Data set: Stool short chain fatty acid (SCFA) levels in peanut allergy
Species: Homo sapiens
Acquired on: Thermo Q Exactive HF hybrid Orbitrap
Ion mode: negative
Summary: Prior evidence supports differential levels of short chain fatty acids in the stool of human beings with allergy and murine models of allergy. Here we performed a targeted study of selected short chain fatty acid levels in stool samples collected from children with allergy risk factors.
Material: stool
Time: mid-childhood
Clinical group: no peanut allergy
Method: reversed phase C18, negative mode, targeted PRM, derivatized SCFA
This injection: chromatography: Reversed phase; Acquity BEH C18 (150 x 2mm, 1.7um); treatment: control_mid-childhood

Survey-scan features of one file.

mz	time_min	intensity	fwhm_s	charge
172.9819	4.55	1.2e4	48	-
295.9056	4.55	7.1e3	12	-
438.8744	4.55	7.1e3	3	-
456.8794	4.55	7.0e3	3	-
351.9173	4.55	6.2e3	3	-
278.9713	4.56	7.0e3	8	-
174.9334	4.56	6.5e3	9	-
222.9194	4.56	5.6e3	2	-
228.9940	4.56	7.5e3	15	-
284.9548	4.56	6.7e3	4	-
272.9545	4.57	1.0e4	37	-
155.0341	4.57	7.3e3	3	-
355.8557	4.57	1.2e4	33	-
301.0309	4.57	1.1e4	32	-
303.9323	4.57	7.6e3	17	-
320.8913	4.57	7.1e3	17	-
433.8373	4.57	6.9e3	9	-
322.9140	4.57	5.7e3	4	-
377.8674	4.57	5.7e3	6	-
422.9454	4.57	5.7e3	5	-
268.0578	4.57	5.1e3	3	-
182.9211	4.58	2.0e4	5	-
336.8911	4.58	5.8e3	3	-
211.9141	4.58	5.6e3	3	-
231.8713	4.58	5.3e3	4	-
190.9041	4.58	5.1e3	4	-
293.0614	4.59	2.0e4	4	-
248.9096	4.59	8.4e3	70	-
323.9386	4.59	7.7e3	32	-
158.0144	4.59	1.1e4	41	-
297.9196	4.59	6.2e3	3	-
179.9021	4.59	5.0e3	4	-
261.9143	4.60	6.7e3	2	-
207.8777	4.60	1.0e4	38	-
187.0971	4.60	6.9e3	13	-
174.9144	4.61	2.6e4	15	-
235.8619	4.61	2.1e4	15	-
254.9266	4.61	1.0e4	61	-
353.8574	4.61	8.7e3	6	-
301.8782	4.61	7.0e3	2	-
155.8733	4.61	6.9e3	6	-
483.8546	4.61	6.5e3	2	-
300.9194	4.61	5.8e3	3	-
207.9757	4.61	5.4e3	3	-
180.8128	4.61	8.1e3	3	-
395.9618	4.61	7.6e3	20	-
321.1208	4.61	7.2e3	4	-
322.0796	4.61	6.9e3	3	-
213.8874	4.61	6.4e3	2	-
358.8202	4.61	5.4e3	2	-
310.1161	4.62	1.5e4	3	-
470.2526	4.62	1.1e4	2	-
182.9454	4.62	6.5e3	11	-
329.9075	4.62	6.3e3	2	-
154.9228	4.62	5.4e3	2	-
253.0154	4.62	1.0e4	3	-
475.8603	4.62	5.8e3	1	-
235.9919	4.62	1.8e4	4	-
197.0427	4.62	7.8e3	10	-
292.8706	4.62	6.3e3	4	-
154.9457	4.62	6.3e3	14	-
189.0164	4.62	6.1e3	2	-
163.0393	4.62	5.7e3	4	-
463.8963	4.62	5.6e3	5	-
373.1158	4.63	9.5e3	3	-
192.8900	4.63	8.4e3	5	-
218.9632	4.63	6.6e3	2	-
305.8609	4.63	6.4e3	2	-
266.8730	4.63	6.2e3	2	-
379.8398	4.63	9.2e3	14	-
276.9224	4.63	9.0e3	21	-
228.9635	4.64	7.8e3	5	-
230.8999	4.64	7.4e3	19	-
231.9555	4.64	6.3e3	3	-
339.1313	4.64	2.2e4	3	-
237.9076	4.64	8.7e3	19	-
181.0172	4.64	6.3e3	3	-
268.8686	4.64	5.5e3	2	-
166.0137	4.65	1.2e4	2	-
353.8574	4.65	8.5e3	6	-
215.9263	4.65	8.3e3	6	-
240.9247	4.65	7.3e3	12	-
155.0705	4.65	5.9e3	2	-
357.8578	4.65	5.0e3	3	-
343.8939	4.66	9.0e3	43	-
244.9604	4.66	6.9e3	12	-
209.9291	4.66	5.8e3	6	-
319.8893	4.66	5.4e3	3	-
385.9395	4.66	5.0e3	2	-
259.9195	4.66	7.7e3	22	-
228.9940	4.66	7.2e3	8	-
324.9428	4.66	5.5e3	2	-
329.9076	4.66	5.2e3	2	-
224.9132	4.67	1.2e4	42	-
456.8796	4.67	5.6e3	2	-
180.9294	4.67	1.3e4	15	-
362.9415	4.67	7.3e3	10	-
301.8782	4.67	6.4e3	3	-
248.8906	4.67	5.2e3	3	-
393.8501	4.68	6.8e3	4	-
308.9073	4.68	5.9e3	2	-
300.9195	4.68	5.0e3	2	-
329.9375	4.68	5.3e3	4	-
199.0972	4.68	5.3e3	3	-
181.9466	4.69	6.1e3	1	-
356.9412	4.69	6.0e3	9	-
285.9270	4.69	5.7e3	4	-
447.9101	4.69	6.3e3	11	-
250.9157	4.69	5.9e3	2	-
333.8779	4.69	5.3e3	3	-
441.8933	4.69	5.0e3	2	-
192.9706	4.70	9.8e3	18	-
215.9264	4.70	6.8e3	2	-
350.9388	4.70	5.3e3	5	-
419.8889	4.70	4.8e3	3	-
166.0138	4.70	9.9e3	4	-
196.9465	4.70	9.4e3	21	-
189.8885	4.70	8.4e3	18	-
278.8535	4.70	7.6e3	13	-
283.9545	4.70	6.0e3	8	-
254.9417	4.70	5.2e3	3	-
250.8842	4.70	4.9e3	2	-
171.9404	4.70	7.1e3	11	-
232.7639	4.70	6.9e3	4	-
366.9310	4.70	6.8e3	14	-
434.8740	4.70	6.1e3	2	-
199.8993	4.71	2.0e4	3	-
267.9091	4.71	6.8e3	7	-
204.9366	4.71	5.4e3	3	-
155.8733	4.71	5.0e3	6	-
213.8874	4.72	7.4e3	5	-
351.9172	4.72	6.0e3	3	-
190.9041	4.72	5.5e3	4	-
180.8123	4.72	8.4e3	18	-
322.9141	4.72	7.2e3	9	-
218.9632	4.72	5.8e3	7	-
261.9144	4.72	5.8e3	3	-
319.8894	4.72	5.6e3	3	-
363.8763	4.72	5.1e3	3	-
292.0692	4.73	5.9e3	3	-
391.8885	4.73	5.5e3	7	-
169.0500	4.73	7.1e3	7	-
252.8837	4.73	6.9e3	6	-
249.9050	4.73	6.6e3	8	-
339.9124	4.73	6.6e3	2	-
264.8726	4.73	4.8e3	3	-
278.0398	4.73	5.6e3	2	-
199.8992	4.74	1.7e4	5	-
327.8600	4.74	4.9e3	3	-
363.8894	4.74	9.4e3	8	-
222.9194	4.74	6.0e3	2	-
285.9272	4.74	5.5e3	5	-
215.9263	4.74	5.5e3	2	-
184.8952	4.74	5.5e3	6	-
300.9194	4.74	5.1e3	3	-
324.9085	4.74	4.9e3	5	-
174.9960	4.75	2.5e4	7	-
203.0558	4.75	1.9e4	4	-
235.9899	4.75	1.8e4	9	-
271.0440	4.75	1.6e4	3	-
181.0153	4.75	1.2e4	8	-
207.9839	4.75	8.8e3	13	-
268.0943	4.75	8.6e3	2	-
333.8960	4.75	8.6e3	10	-
427.1478	4.75	7.6e3	2	-
339.0314	4.75	7.6e3	3	-
254.9417	4.75	7.1e3	6	-
243.0108	4.75	7.0e3	34	-
220.9128	4.75	6.7e3	3	-
187.0971	4.75	6.4e3	6	-
290.8738	4.75	6.1e3	3	-
284.9548	4.75	5.7e3	2	-
249.0298	4.75	5.5e3	3	-
347.9426	4.75	4.9e3	4	-
222.8858	4.76	8.1e3	32	-
266.8730	4.76	6.6e3	4	-
296.8906	4.76	6.3e3	13	-
281.8551	4.77	6.7e3	12	-
227.9667	4.77	6.5e3	4	-
237.9561	4.77	4.9e3	2	-
329.8389	4.77	7.5e3	10	-
278.9713	4.77	7.1e3	12	-
390.8924	4.77	6.9e3	6	-
182.9211	4.77	2.0e4	14	-
154.9228	4.77	6.0e3	5	-
271.9022	4.77	5.0e3	5	-
179.9022	4.78	6.5e3	6	-
190.9042	4.78	5.9e3	4	-
211.9142	4.78	5.8e3	4	-
174.9334	4.78	5.5e3	2	-
222.9156	4.78	5.5e3	2	-
166.0137	4.79	7.4e3	2	-
433.8373	4.79	7.3e3	10	-
314.8743	4.79	7.2e3	29	-
297.9755	4.79	7.1e3	2	-
204.9366	4.79	6.8e3	2	-
162.9817	4.79	5.2e3	2	-
235.8616	4.79	1.8e4	24	-
235.9888	4.79	1.0e4	2	-
181.9466	4.79	7.0e3	2	-
317.8925	4.79	6.8e3	9	-
469.9135	4.79	5.6e3	1	-
376.9042	4.79	4.9e3	2	-
208.9735	4.79	4.9e3	3	-
199.8993	4.80	1.8e4	7	-
267.9091	4.80	7.8e3	7	-
324.9430	4.80	6.6e3	5	-
257.8194	4.80	6.9e3	7	-
174.9955	4.81	1.4e4	2	-
228.9028	4.81	1.1e4	41	-
174.9145	4.81	2.4e4	4	-
168.9196	4.81	7.5e3	20	-
163.8967	4.81	7.4e3	9	-
320.8719	4.81	4.9e3	2	-
198.8849	4.82	6.0e3	4	-
300.9195	4.82	5.8e3	5	-
224.0676	4.82	1.6e4	4	-
222.9194	4.82	7.7e3	4	-
268.0579	4.83	2.2e4	3	-
226.8998	4.83	6.5e3	3	-
237.8976	4.83	6.3e3	12	-
186.9335	4.83	5.9e3	5	-
207.0508	4.83	5.5e3	2	-
184.9498	4.83	5.4e3	2	-
174.9973	4.83	2.1e4	3	-
366.9310	4.83	5.9e3	2	-
177.9516	4.83	5.8e3	3	-
252.8835	4.83	5.2e3	3	-
174.9149	4.84	2.1e4	1	-
295.9056	4.84	8.1e3	8	-
475.8605	4.84	5.1e3	2	-
155.0454	4.84	4.8e3	3	-
211.9079	4.84	6.8e3	16	-
168.9232	4.84	6.3e3	7	-
316.8970	4.84	6.2e3	5	-
238.8709	4.84	6.0e3	4	-
182.9211	4.85	2.0e4	6	-
318.9525	4.85	8.4e3	11	-
207.9758	4.85	5.8e3	7	-
290.9715	4.85	5.7e3	2	-
290.8739	4.85	5.6e3	2	-
319.8896	4.85	5.5e3	2	-
384.8629	4.85	5.4e3	15	-
385.8684	4.85	5.3e3	9	-
199.9209	4.86	6.6e3	12	-
240.9247	4.86	6.2e3	7	-
324.9430	4.86	6.0e3	4	-
433.8372	4.86	5.5e3	2	-
181.0166	4.86	1.0e4	4	-
160.9147	4.86	8.1e3	2	-
215.9263	4.86	7.6e3	12	-
308.1256	4.86	7.4e3	3	-
288.9149	4.86	6.7e3	3	-
222.9156	4.86	5.7e3	6	-
154.9229	4.86	5.3e3	2	-
232.7639	4.86	4.8e3	3	-
483.8548	4.86	7.1e3	7	-
391.8886	4.86	4.9e3	2	-
154.8977	4.87	1.1e4	35	-
166.0137	4.87	9.1e3	4	-
423.8435	4.87	7.4e3	4	-
181.9466	4.87	6.4e3	13	-
255.8223	4.87	5.3e3	3	-
308.9074	4.87	6.0e3	2	-
456.8795	4.87	4.8e3	1	-
226.1105	4.88	7.0e3	9	-
169.0500	4.88	6.5e3	19	-
441.8932	4.88	5.0e3	3	-
296.0891	4.89	9.4e3	4	-
396.8823	4.89	9.4e3	71	-
295.9057	4.89	5.9e3	2	-
155.8733	4.89	5.8e3	4	-
256.9373	4.89	5.4e3	3	-
365.9027	4.89	7.0e3	17	-
383.8519	4.89	6.7e3	10	-
271.9021	4.89	5.9e3	7	-
209.9290	4.89	4.8e3	4	-
314.9244	4.90	1.4e4	88	-
354.8584	4.90	5.7e3	2	-
151.0392	4.90	5.5e3	21	-
290.8739	4.90	5.3e3	2	-
224.8828	4.90	5.3e3	6	-
216.9093	4.90	4.9e3	4	-
452.8630	4.90	4.9e3	3	-
166.0138	4.90	9.3e3	4	-
165.0186	4.90	9.2e3	71	-
395.9618	4.90	8.3e3	17	-
320.8913	4.90	6.8e3	6	-
390.8926	4.90	5.8e3	4	-
347.9426	4.90	5.6e3	3	-
160.9147	4.90	5.2e3	4	-
329.8389	4.90	4.9e3	1	-
174.9142	4.91	2.7e4	18	-
199.8994	4.91	1.6e4	4	-
180.9293	4.91	1.2e4	24	-
354.8964	4.91	9.7e3	17	-
156.9868	4.91	8.4e3	17	-
433.8373	4.91	7.3e3	6	-
265.9280	4.91	7.0e3	4	-
331.1053	4.91	6.9e3	3	-
356.9245	4.91	6.0e3	3	-
296.8826	4.91	5.7e3	5	-
324.9086	4.91	5.5e3	3	-
437.8937	4.91	5.5e3	3	-
231.9555	4.91	4.8e3	1	-
285.0997	4.91	1.6e4	2	-
363.8890	4.91	8.0e3	7	-
248.8910	4.91	5.0e3	2	-
278.8536	4.91	4.9e3	7	-
284.9324	4.91	4.8e3	3	-
190.9041	4.92	7.2e3	10	-
282.8801	4.92	5.3e3	6	-
207.9843	4.93	9.3e3	26	-
162.8384	4.93	9.1e3	18	-
270.9488	4.93	6.1e3	8	-
322.9141	4.93	5.2e3	4	-
249.0305	4.93	4.9e3	4	-
235.9894	4.93	1.6e4	3	-
400.9098	4.93	7.0e3	3	-
284.9548	4.93	4.9e3	3	-
237.9076	4.94	7.4e3	38	-
276.9800	4.94	5.4e3	4	-
319.8898	4.94	5.4e3	2	-
411.8554	4.94	9.6e3	13	-
317.8923	4.94	7.7e3	4	-
296.8906	4.94	7.6e3	8	-
226.9002	4.94	7.4e3	9	-
222.9194	4.94	7.1e3	5	-
228.9941	4.94	6.7e3	9	-
306.8592	4.94	6.1e3	3	-
324.9431	4.94	4.8e3	1	-
182.9210	4.95	1.8e4	5	-
423.8436	4.95	7.1e3	16	-
186.8876	4.95	6.8e3	8	-
387.8763	4.95	6.1e3	5	-
292.8706	4.95	5.8e3	5	-
198.8851	4.95	5.8e3	2	-
316.8971	4.95	5.6e3	6	-
186.9335	4.95	5.3e3	3	-
174.9958	4.95	2.0e4	3	-
244.9604	4.95	6.5e3	11	-
227.9668	4.95	5.6e3	8	-
456.8795	4.95	5.4e3	3	-
199.8993	4.96	1.6e4	6	-
166.0138	4.96	9.3e3	6	-
303.9323	4.96	7.6e3	20	-
434.8737	4.96	6.5e3	7	-
207.0509	4.96	6.1e3	8	-
295.9057	4.96	6.0e3	13	-
475.8606	4.96	5.6e3	5	-
155.8734	4.96	5.0e3	4	-
365.8893	4.96	1.4e4	4	-
333.8960	4.96	7.5e3	23	-
189.8885	4.96	6.2e3	2	-
225.0619	4.96	4.9e3	4	-
464.8698	4.96	4.8e3	2	-
174.9976	4.97	1.7e4	3	-
318.9526	4.97	7.4e3	9	-
300.9195	4.97	5.8e3	10	-
453.8561	4.97	4.9e3	2	-
181.0169	4.97	8.3e3	3	-
187.9340	4.97	7.8e3	34	-
234.7615	4.97	4.8e3	2	-
271.0439	4.98	2.0e4	4	-
272.9445	4.98	5.9e3	5	-
270.9488	4.98	5.8e3	3	-
203.0558	4.98	1.7e4	4	-
422.9456	4.98	5.1e3	2	-
366.9312	4.98	8.2e3	6	-
180.8125	4.98	8.1e3	10	-
178.9936	4.98	6.3e3	21	-
259.9196	4.98	6.2e3	4	-
308.9074	4.98	5.4e3	14	-
334.1162	4.99	7.7e3	3	-
171.9404	4.99	7.5e3	16	-
226.1105	4.99	6.6e3	2	-
376.9043	4.99	6.2e3	9	-
326.8549	4.99	6.0e3	4	-
216.9370	4.99	5.3e3	6	-
209.9291	4.99	5.2e3	3	-
285.9271	4.99	5.7e3	8	-
226.9004	4.99	5.4e3	2	-
174.9334	4.99	5.2e3	4	-
390.8925	5.00	7.2e3	11	-
230.8999	5.00	6.8e3	7	-
296.8906	5.00	6.5e3	13	-
160.9147	5.00	5.6e3	5	-
270.0558	5.00	2.6e4	3	-
182.9212	5.00	2.3e4	5	-
224.8828	5.00	6.7e3	13	-
163.8967	5.00	6.2e3	5	-
228.9941	5.00	5.6e3	5	-
189.8885	5.01	6.6e3	3	-
228.9635	5.01	6.3e3	13	-
213.8874	5.01	6.0e3	7	-
352.9199	5.01	5.8e3	10	-
317.8926	5.01	5.4e3	3	-
308.9124	5.01	5.3e3	6	-
250.8843	5.02	6.1e3	9	-
222.9194	5.02	5.5e3	5	-
